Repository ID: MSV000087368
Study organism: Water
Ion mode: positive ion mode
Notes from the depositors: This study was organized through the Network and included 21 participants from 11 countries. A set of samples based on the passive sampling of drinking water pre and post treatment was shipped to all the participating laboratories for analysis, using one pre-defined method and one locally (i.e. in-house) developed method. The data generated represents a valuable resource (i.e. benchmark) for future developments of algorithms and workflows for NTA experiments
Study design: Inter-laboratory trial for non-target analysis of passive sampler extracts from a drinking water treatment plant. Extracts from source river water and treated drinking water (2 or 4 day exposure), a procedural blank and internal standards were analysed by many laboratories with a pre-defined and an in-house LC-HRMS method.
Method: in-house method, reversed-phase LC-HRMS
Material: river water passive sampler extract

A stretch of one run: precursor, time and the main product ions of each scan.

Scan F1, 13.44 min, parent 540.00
531.2397 100
531.2350 65
531.2444 47
501.2828 47
531.2280 42
532.2374 35
147.1157 34
531.2562 31
513.2264 29
515.2975 28
121.1017 28
509.2672 28
531.3245 27
511.2680 27
513.2819 25
529.2707 25
527.2912 25
511.2265 24
527.2584 24
505.2522 24
501.2303 23
133.1006 23
173.1307 23
532.2327 22
501.3125 21
523.2617 21
501.2462 21
135.0798 21
157.1019 21
119.0844 21

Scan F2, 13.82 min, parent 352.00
59.0309 100
59.0325 57
159.1164 52
73.0468 52
119.0856 51
143.0854 50
59.0340 42
107.0840 37
121.1007 36
133.1007 36
145.1016 36
95.0848 34
81.0691 34
57.0702 34
145.1028 33
147.1158 33
185.1325 33
197.1307 31
145.1003 30
157.1007 30
135.0799 30
147.1170 30
173.1321 30
159.0804 30
109.1007 28
341.0927 28
121.0984 28
119.0878 28
311.3140 28
185.1311 27
59.0293 27
149.0952 27
131.0847 27
137.0964 27
187.1107 27
73.0485 26

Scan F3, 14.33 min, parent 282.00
157.1018 100
157.1005 89
227.1794 63
131.0846 53
133.1006 51
129.0701 50
227.1825 49
157.0980 46
149.0241 45
121.0994 44
169.1022 44
227.1810 44
227.1779 44
157.0992 43
121.1017 42
93.0696 40
269.0801 39
119.0866 39
227.1764 39
147.1169 38
143.0865 38
157.1044 38
81.0690 37
119.0844 37
171.1158 36
95.0857 35
145.1027 34
159.1175 34
147.1181 33
157.1031 32
133.1029 32
57.0694 32
269.0784 32
79.0530 32
131.0869 32
145.1002 31

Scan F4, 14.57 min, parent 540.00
511.3353 100
184.0733 74
511.3399 73
520.3670 62
511.3445 60
89.0600 56
511.3307 55
520.3577 52
124.0743 52
511.3838 51
511.3492 46
515.2401 39
515.2285 39
133.0854 39
525.3228 39
513.3008 39
525.2761 37
177.1102 36
149.0953 35
515.2956 34
512.3372 34
523.2994 34
507.2593 33
511.2615 33
528.4099 32

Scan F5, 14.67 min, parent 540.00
511.3442 100
511.3396 95
511.3373 80
511.3327 70
511.3304 70
124.0742 65
184.0732 59
511.3350 55
121.1017 54
511.3465 50
511.3419 49
184.0718 43
184.0746 43
147.1182 42
133.0865 42
171.1172 42
527.2959 40
522.3727 40
511.3257 40
501.2852 40
511.3234 39
529.2708 39
133.0842 38
177.1115 38
513.3121 36
527.3334 36
501.3194 36
512.3346 36
515.3045 35
523.3107 35
529.2614 35
520.3573 35
89.0609 35
184.0704 35
513.3098 35
503.2771 34

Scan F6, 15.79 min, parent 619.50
133.0854 100
89.0590 63
177.1115 47
614.4804 46
177.1142 42
597.4576 39
614.4855 35
597.4526 32
184.0732 28
415.2525 26

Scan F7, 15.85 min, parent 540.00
133.0855 100
89.0600 60
327.2009 49
177.1116 42
327.2045 35
513.3472 34
513.3565 30
511.3493 28
511.3355 27
531.3839 26
371.2242 26
513.2987 26
515.3236 23
515.3583 23
236.1503 22
71.0848 22
109.1018 22
511.3032 20
513.3172 20
515.4116 20
511.2732 20

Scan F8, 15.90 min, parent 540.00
133.0854 100
89.0590 48
177.1129 39
371.2258 37
371.2336 27
327.1987 26
145.1015 26
493.2755 25
511.2843 24
509.2697 22
236.1485 21
513.3538 21
531.3834 20
509.3272 20
511.2797 20
513.2867 20
511.2958 19
173.1320 19
184.0732 19
531.3740 18
133.1007 17
529.3530 17

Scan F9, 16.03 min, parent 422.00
191.1788 100
203.1778 79
189.1624 77
203.1807 74
121.1005 71
119.0855 65
189.1652 64
109.1006 62
411.3625 61
133.1006 58
161.1318 56
411.3583 55
149.1312 53
98.9825 51
163.1471 50
135.1165 49
95.0857 48
147.1156 47
69.0696 46
175.1477 44
177.1630 43
191.1817 43
107.0839 39
159.1175 38
187.1468 36
173.1306 35

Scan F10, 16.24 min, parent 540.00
135.0799 100
509.3550 88
509.3642 88
509.3688 45
509.3481 43
510.3688 33
325.1789 31
89.0590 29
133.0877 29
510.3596 28
523.2993 28
523.2852 25
510.3550 24
511.3306 24
285.1463 23
525.3508 20
159.1177 18

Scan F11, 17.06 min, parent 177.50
77.0374 100
163.0376 57
163.0402 37
135.0430 33
56.9430 32
149.0241 25
149.0216 22
51.0224 21
92.0251 19
98.9845 19
97.9699 18
133.0299 18
79.0530 17
65.0376 14
73.0458 14
91.0546 14
133.0488 13
121.0287 12

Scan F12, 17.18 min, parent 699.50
670.1754 100
670.1701 84
670.1833 60
672.1686 52
671.1823 49
685.4268 48
613.1550 47
685.4322 43
672.1634 41
611.1580 40
612.1599 38
673.1770 35
674.1649 35
613.1677 34
670.1912 34
673.1717 33
674.1702 33
610.1469 32
672.1766 29
686.4317 27

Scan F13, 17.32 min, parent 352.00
75.0257 100
59.0309 98
73.0468 66
99.0608 37
311.3104 34
339.2670 25
323.2773 23
127.0931 20
323.2717 20
87.0606 19
339.2727 18
57.0694 18
69.0705 16
67.0535 16
311.3194 16
95.0857 15
312.3176 14
97.1003 13

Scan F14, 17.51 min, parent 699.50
184.0747 100
681.4211 59
117.0919 50
682.4124 42
184.0705 33
71.0856 33
262.2531 33
671.1568 33
686.3124 33
662.4404 25
663.2443 25

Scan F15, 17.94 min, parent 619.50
609.2668 100
609.2744 65
583.4349 63
609.2593 47
607.4371 45
609.2820 36
610.2722 36
588.4664 34
607.4446 33
585.4553 32
610.2773 32
584.4384 29
583.4447 28
283.2632 26
585.4478 23
588.4515 23
334.2399 22
145.0601 21

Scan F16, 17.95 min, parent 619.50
609.2658 100
583.4313 64
609.2759 50
588.4629 48
583.4363 47
609.2557 47
583.4412 47
283.2644 42
610.2762 39
607.4285 37
588.4505 34
585.4419 34
588.4554 34
95.0848 33
283.2610 30
145.0610 30
285.2170 30
583.4486 29
121.1007 29
135.1167 29
585.4468 28
352.2506 28
584.4374 27
109.1007 27

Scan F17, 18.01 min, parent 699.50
547.4712 100
521.4551 99
521.4504 96
184.0735 86
535.4684 61
547.4760 57
535.4637 53
535.4755 53
522.4599 52
547.4641 49
547.4807 44
666.5997 36
521.4667 35
666.6075 31
58.0659 29
309.2724 29
536.4677 27

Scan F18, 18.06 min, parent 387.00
147.1169 100
161.1344 83
135.1154 66
161.1319 62
57.0686 57
161.1332 57
149.1312 57
73.0476 54
149.1325 52
147.1156 48
81.0699 47
121.1017 47
161.1293 47
57.0702 47
59.0309 46
147.1144 42
161.1306 42
149.1350 42
121.0994 41
119.0855 41
175.1491 41
266.9952 41
267.0002 41
69.0705 37
147.1181 37
95.0857 37
147.1193 36
71.0855 36
123.1167 36
133.1029 36
163.1471 36
81.0681 32
149.1337 31
83.0843 31
97.1002 31
107.0860 31

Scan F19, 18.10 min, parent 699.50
184.0720 100
547.4686 86
547.4734 73
184.0762 58
521.4526 48
548.4766 38
535.4683 37
521.4619 33
535.4730 30
548.4719 28
521.4456 25
668.6165 24
522.4597 24
547.4567 23
548.4671 23
535.4777 23
680.5453 20

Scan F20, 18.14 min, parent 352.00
59.0309 100
73.0468 59
99.0628 37
311.3122 21
127.0931 18
87.0625 15
75.0257 13
312.3140 12
57.0694 9
85.0472 8
113.0778 8
69.0705 7
312.3177 7
97.1003 7
83.0844 7
60.0308 6
111.1169 6

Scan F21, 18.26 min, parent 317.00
75.0258 100
98.9837 59
59.0309 26
73.0459 10
174.9914 9
57.0695 7
81.0709 7
76.0252 6
55.0533 6
97.0993 6
95.0848 6

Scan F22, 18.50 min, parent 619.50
587.4634 100
587.4585 77
588.4631 53
587.4733 52
607.2476 48
593.2750 46
334.2413 45
589.4759 42
588.4581 41
595.4692 39
593.2850 39
311.3105 38
352.2527 38
594.1602 37
133.0854 37
588.4754 36
593.2676 31

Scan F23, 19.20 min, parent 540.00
521.4641 100
81.0719 92
81.0700 92
71.0848 92
121.1007 89
135.1167 84
83.0863 80
95.0848 74
69.0697 73
149.1327 71
521.4501 68
57.0695 67
81.0682 67
123.1157 66

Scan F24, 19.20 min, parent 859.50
184.0733 100
184.0692 44
820.6029 13
822.5977 13
834.5966 11
834.6143 11
185.0784 11
133.0878 11
244.0351 11
820.5970 11
832.5902 11
839.6363 11
846.6021 11
847.6119 11
849.7017 11

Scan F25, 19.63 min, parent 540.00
135.1168 100
121.1008 78
237.2210 78
523.4678 78
535.4730 68
109.0997 67
135.1192 67
237.2194 67
237.2241 67

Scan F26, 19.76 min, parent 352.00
59.0309 100
73.0459 87
99.0618 58
73.0476 44
87.0615 27
59.0293 26
99.0638 21
127.0930 20
99.0598 19
311.3103 15
59.0325 14
87.0634 12
311.3121 12
97.1003 12
85.0462 11
311.3085 11
83.0843 9
57.0694 9
113.0767 8
101.0768 8
71.0847 8
129.1084 8
69.0688 8
113.0788 8
111.1169 8
157.1403 8
311.3139 7
312.3139 7
127.0907 7
60.0316 7
127.0953 7
83.0862 7
60.0300 7
115.0930 7
143.1256 7

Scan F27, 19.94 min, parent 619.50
311.3120 100
311.3084 61
133.0512 55
603.5312 44
311.3192 39
119.0343 38
73.0458 38
59.0309 37
99.0618 37
597.1507 37
312.3157 32

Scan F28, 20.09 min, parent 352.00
59.0309 100
73.0467 82
99.0617 43
311.3101 27
127.0930 25
87.0614 21
312.3155 11
143.1243 10
85.0452 9
329.3228 8
101.0777 8
113.0777 8
57.0701 7
97.1002 7
213.2008 7
171.1545 7
129.1083 7
199.1861 7
115.0929 7

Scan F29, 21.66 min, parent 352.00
59.0310 100
73.0468 57
99.0619 31
311.3108 18
311.3162 13
87.0626 13
127.0921 11
311.3054 10
97.1004 10
129.1086 8
113.0769 7
83.0863 7
57.0703 6
312.3126 6
75.0258 6
101.0810 6
60.0317 6

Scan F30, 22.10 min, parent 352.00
59.0309 100
73.0468 46
99.0618 23
311.3140 22
311.3104 20
87.0615 17
59.0356 13
127.0942 12
57.0694 9
125.1324 7
312.3140 7
329.3194 7
113.0767 6
83.0844 6
115.0930 6
241.2343 6
311.3284 5
60.0347 5

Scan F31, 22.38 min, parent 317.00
98.9835 100
98.9856 41
98.9815 27
98.9876 16
59.0316 13
174.9911 12
164.8721 9
75.0283 7
174.9925 7
251.0473 7
59.0301 6
73.0467 6
77.0374 6
71.0864 4
75.0257 4
152.0614 4
152.0627 4
153.0660 4
174.9965 4
176.9865 4
176.9892 4
178.8866 4
215.0224 4
215.0284 4
233.0335 4
162.8774 3
252.8760 3
254.8644 3
254.8693 3
266.9952 3
267.0002 3
268.8810 3
268.8843 3
283.9962 3

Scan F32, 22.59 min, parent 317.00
98.9837 100
174.9928 16
176.9881 8
59.0310 7
75.0249 5
164.8724 5
73.0477 4
135.0017 4
153.0700 4
175.0036 3
83.0854 3
97.1014 3
111.1170 3
215.0228 3
313.2726 3

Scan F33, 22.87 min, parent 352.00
59.0309 100
59.0325 40
73.0450 34
311.3121 32
59.0293 31
73.0476 30
99.0628 29
59.0348 23
311.3139 19
311.3085 19
311.3103 17
127.0931 16
99.0608 14
311.3157 13
311.3067 12
60.0308 11
73.0494 11
87.0634 10
99.0648 9
311.3193 9
311.3175 8
312.3158 8
87.0615 8
178.8868 8
329.3230 8
341.0963 8
57.0710 7
71.0847 7
69.0688 7
75.0257 7
83.0843 7
97.1053 7
101.0799 7
129.1084 7
143.1257 7
266.9987 7

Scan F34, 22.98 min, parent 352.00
59.0309 100
73.0467 45
99.0617 22
311.3120 21
127.0953 15
87.0624 11
97.1012 9
312.3138 8
57.0686 6
113.0777 6
329.3228 6
74.0496 5
75.0248 5
143.1244 5
67.0535 4
83.0852 4
101.0808 4
111.1179 4
129.1083 4
185.1698 4
341.0924 4

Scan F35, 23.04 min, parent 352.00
59.0316 100
73.0458 49
99.0617 40
311.3119 36
311.3083 26
87.0624 24
127.0918 17
101.0777 12
312.3155 12
311.3191 10
57.0702 9
97.1002 9
113.0766 9
60.0299 8
75.0248 8
83.0843 8
329.3283 8
341.0904 8

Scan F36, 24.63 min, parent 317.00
98.9836 100
174.9913 25
59.0317 9
73.0468 9
176.9894 6
174.9980 5
127.0908 4
153.0699 4
215.0271 4
233.0399 4
250.9990 4
251.0459 4
252.9996 4
289.8490 4
311.3086 4
99.0618 4

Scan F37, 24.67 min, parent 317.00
98.9837 100
174.9940 12
59.0325 11
174.9886 8
215.0242 7
215.0271 7
99.0619 6
174.9913 6
73.0468 5
75.0267 5
176.9948 5
289.8421 5
174.9981 4
73.0607 4
127.0943 4
152.0616 4
153.0687 4
164.8710 4
251.0460 4
254.8712 4

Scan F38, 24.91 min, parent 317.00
98.9837 100
59.0309 17
174.9941 10
153.0700 10
73.0459 8
174.9900 8
152.0604 7
215.0287 7
251.0460 5
251.0493 5
289.8526 5
77.0142 4
127.0943 4
149.0243 4
168.0597 4
176.9881 4
209.8737 4
216.0294 4
259.8428 4
307.8597 4

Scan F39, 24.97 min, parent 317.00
98.9837 100
98.9857 39
59.0317 29
98.9817 29
59.0302 18
174.9914 14
59.0333 13
174.9901 12
73.0451 9
73.0477 9
77.0384 9
152.0604 7
174.9928 7
174.9941 7
215.0228 7
87.0635 5
97.0984 5
152.0630 5
153.0688 5
164.8711 5
168.0545 5
174.9968 5
215.0302 5
228.0913 5
233.0339 5
233.0370 5
233.0386 5
251.0509 5
276.9051 5
289.8458 5
60.0340 4
55.0540 4
80.9754 4
176.9909 4
290.8525 4

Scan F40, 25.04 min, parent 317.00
98.9837 100
59.0309 19
73.0468 16
174.9913 15
176.9894 10
77.0142 4
77.0393 4
101.0768 4
289.8491 4
100.9866 3
153.0674 3
164.8723 3
215.0257 3
233.0369 3
307.8651 3
